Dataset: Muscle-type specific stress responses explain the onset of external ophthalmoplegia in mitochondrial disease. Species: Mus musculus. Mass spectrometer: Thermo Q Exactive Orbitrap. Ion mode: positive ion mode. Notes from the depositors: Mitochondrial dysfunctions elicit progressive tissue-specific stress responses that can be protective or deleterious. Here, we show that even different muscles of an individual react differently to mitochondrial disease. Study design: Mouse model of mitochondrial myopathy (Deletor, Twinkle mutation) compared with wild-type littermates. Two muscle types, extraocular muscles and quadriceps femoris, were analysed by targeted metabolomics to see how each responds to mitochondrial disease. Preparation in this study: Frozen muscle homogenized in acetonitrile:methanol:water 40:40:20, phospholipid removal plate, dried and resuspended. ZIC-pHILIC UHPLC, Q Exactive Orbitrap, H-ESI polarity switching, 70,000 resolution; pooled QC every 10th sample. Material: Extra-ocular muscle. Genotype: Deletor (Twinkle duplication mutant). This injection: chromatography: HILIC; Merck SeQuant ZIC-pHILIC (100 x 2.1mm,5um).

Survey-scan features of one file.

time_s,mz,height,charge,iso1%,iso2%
172,88.075,3.3e6,-,-,-
172,226.128,2.8e6,-,-,-
172,141.091,2.8e6,-,-,-
172,155.070,2.7e6,-,-,-
172,191.091,2.7e6,-,-,-
172,89.060,2.5e6,-,-,-
172,170.117,2.5e6,-,-,-
172,233.149,2.4e6,-,-,-
172,173.081,2.3e6,-,-,-
173,266.151,3.5e7,1,13,-
173,176.038,7.1e6,1,7,6
173,190.107,7.1e6,1,9,4
173,83.060,4.1e6,-,-,-
173,74.060,2.5e6,-,-,-
174,114.091,6.9e6,1,7,-
175,59.061,2.4e6,-,-,-
177,118.086,2.4e7,1,6,-
177,171.113,4.3e6,-,-,-
178,151.096,1.1e7,1,7,-
178,168.123,5.8e6,1,8,-
178,104.071,4.7e6,-,-,-
181,74.096,7.6e6,-,-,-
182,181.026,1.8e7,-,-,-
182,198.053,1.3e7,1,6,-
182,222.052,5.2e6,-,-,-
182,343.172,2.6e6,1,17,10
182,69.070,2.2e6,-,-,-
184,128.107,4.3e6,1,10,-
186,184.170,9.5e6,1,12,-
187,74.096,6.5e6,-,-,-
188,142.123,9.8e6,-,-,-
193,212.095,9.3e6,1,8,-
193,59.061,3.0e6,-,-,-
195,220.118,3.9e6,1,11,-
198,123.055,1.9e7,-,-,-
203,123.055,4.8e7,-,-,-
203,74.096,8.5e6,-,-,-
203,83.060,5.3e6,-,-,-
203,59.061,3.2e6,-,-,-
214,83.060,4.3e6,-,-,-
215,218.211,3.4e8,1,13,1
215,123.055,8.4e7,-,-,-
215,118.086,1.2e7,-,-,-
217,218.200,2.6e6,-,-,-
218,74.096,6.5e6,-,-,-
223,123.055,1.1e8,1,5,-
223,69.045,7.2e6,-,-,-
223,74.096,7.1e6,-,-,-
223,142.123,2.4e6,-,-,-
227,69.045,1.1e7,-,-,-
228,83.060,4.1e6,-,-,-
229,123.055,9.8e7,-,-,-
231,83.060,4.0e6,-,-,-
232,69.045,2.3e7,-,-,-
242,123.055,1.3e8,-,-,-
244,272.186,5.1e6,-,-,-
248,246.206,4.6e7,1,14,-
248,232.191,3.4e6,1,18,-
249,310.178,3.9e6,-,-,-
249,314.181,3.3e6,-,-,-
249,210.089,2.3e6,-,-,-
250,266.152,4.3e7,1,13,-
250,467.325,3.1e7,1,26,4
250,124.059,1.4e7,1,4,-
250,176.038,7.7e6,-,-,-
250,203.178,5.9e6,-,-,-
250,85.065,3.4e6,-,-,-
250,62.060,3.1e6,-,-,-
250,270.155,3.0e6,-,-,-
250,260.186,2.3e6,-,-,-
250,203.174,2.3e6,-,-,-
251,202.180,2.1e9,1,12,-
251,69.045,7.0e7,-,-,-
251,102.091,5.5e6,1,6,-
252,83.060,5.1e6,1,5,-
253,60.045,7.3e6,-,-,-
253,148.097,3.8e6,-,-,-
253,209.102,3.6e6,-,-,-
253,130.086,3.2e6,-,-,-
253,69.043,2.6e6,-,-,-
253,277.140,2.5e6,-,-,-
255,70.048,1.5e7,-,-,-
256,69.045,3.9e8,1,0,-
256,70.042,3.4e6,-,-,-
258,69.045,4.3e8,-,-,-
258,104.071,2.8e6,-,-,-
259,250.093,4.5e6,1,10,-
259,153.066,2.5e6,1,11,-
262,166.086,2.7e6,1,11,-
262,142.072,2.5e6,-,-,-
262,169.061,2.3e6,1,11,-
263,246.170,1.2e7,1,15,1
264,118.086,1.5e7,-,-,-
264,83.060,3.6e6,-,-,-
265,134.081,4.1e6,1,5,-
267,355.160,2.2e6,1,17,-
269,69.045,4.5e7,-,-,-
270,118.086,1.6e7,-,-,-
270,74.096,6.6e6,-,-,-
270,83.060,4.2e6,-,-,-
270,104.071,4.0e6,1,4,-
273,104.071,3.3e6,-,-,-
276,138.128,2.5e6,-,-,-
281,69.045,1.1e7,-,-,-
283,83.060,3.4e6,-,-,-
283,104.071,2.9e6,-,-,-
283,242.100,2.8e6,1,13,-
285,144.138,2.1e6,-,-,-
286,184.097,2.5e6,1,11,-
287,220.118,8.3e7,1,10,1
287,251.160,7.5e6,1,11,1
288,202.107,4.5e6,1,9,-
292,150.112,5.6e6,1,6,-
292,83.060,4.2e6,-,-,-
292,104.071,3.5e6,-,-,-
293,232.154,4.6e7,1,12,-
295,150.113,4.9e6,-,-,-
297,138.128,9.8e6,-,-,-
299,136.062,2.9e6,-,-,-
300,304.300,1.1e7,-,-,-
304,305.303,2.4e6,-,-,-
307,138.128,7.9e6,-,-,-
307,171.076,3.0e6,1,7,-
313,144.138,6.1e6,1,9,-
313,171.076,2.1e6,-,-,-
314,74.096,7.5e6,-,-,-
314,83.060,5.7e6,-,-,-
314,182.102,4.2e6,-,-,-
314,165.076,3.7e6,1,7,-
314,82.053,2.4e6,-,-,-
314,59.061,2.2e6,-,-,-
315,479.192,3.1e6,-,-,-
318,136.062,3.7e7,-,-,-
318,268.116,2.4e6,1,11,-
318,268.089,2.3e6,-,-,-
320,144.138,4.3e6,-,-,-
322,268.104,3.3e8,1,11,1
322,269.101,4.4e6,-,-,-
325,258.170,3.8e6,-,-,-
329,83.060,3.8e6,-,-,-
336,317.099,2.4e6,1,13,-
343,136.062,4.5e7,1,6,-
344,230.248,9.4e6,1,16,-
353,74.096,4.7e6,-,-,-
359,114.066,1.1e8,-,-,-
359,83.060,3.7e6,-,-,-
364,114.066,1.5e8,1,4,-
364,74.096,5.9e6,-,-,-
364,59.061,2.2e6,-,-,-
366,227.125,1.8e7,1,9,-
366,83.060,4.0e6,-,-,-
370,59.061,2.3e6,-,-,-
377,218.139,2.4e7,1,10,1
377,74.096,5.2e6,-,-,-
382,74.096,4.9e6,-,-,-
385,158.118,7.5e6,-,-,-
387,229.155,6.2e7,1,11,1
387,118.086,1.4e7,-,-,-
390,59.061,2.4e6,-,-,-
391,166.086,2.1e8,1,9,-
391,120.081,3.0e7,1,9,-
392,104.071,4.7e6,-,-,-
394,446.219,4.2e6,1,21,-
397,119.070,6.4e6,1,7,2
397,101.060,2.5e6,1,8,-
397,71.049,2.3e6,-,-,-
398,137.081,3.5e7,1,0,1
398,154.107,5.5e6,-,-,-
402,104.071,5.4e6,-,-,-
402,330.060,2.6e6,1,11,-
402,59.061,2.2e6,-,-,-
406,138.049,3.7e6,-,-,-
406,302.125,3.2e6,-,-,-
408,83.060,3.9e6,-,-,-
408,59.061,2.9e6,-,-,-
412,104.071,4.0e6,-,-,-
413,61.040,1.4e7,-,-,-
415,137.046,2.1e8,1,6,-
416,138.043,3.2e6,1,4,-
416,175.002,2.6e6,1,7,9
416,144.102,2.1e6,-,-,-
417,202.217,6.6e6,-,-,-
417,273.084,6.1e6,1,11,-
418,61.040,5.9e7,-,-,-
418,74.096,5.2e6,-,-,-
418,59.061,3.0e6,-,-,-
419,61.040,7.3e7,-,-,-
420,61.040,8.3e7,-,-,-
420,102.066,3.0e6,-,-,-
422,61.040,9.5e7,-,-,-
422,83.060,3.5e6,-,-,-
422,59.061,3.4e6,-,-,-
423,61.040,1.1e8,-,-,-
423,202.180,1.5e7,1,11,-
423,268.104,3.0e6,-,-,-
423,69.045,2.7e6,-,-,-
423,218.211,2.7e6,-,-,-
423,192.159,2.5e6,-,-,-
425,61.040,1.2e8,1,0,-
429,102.066,3.9e6,-,-,-
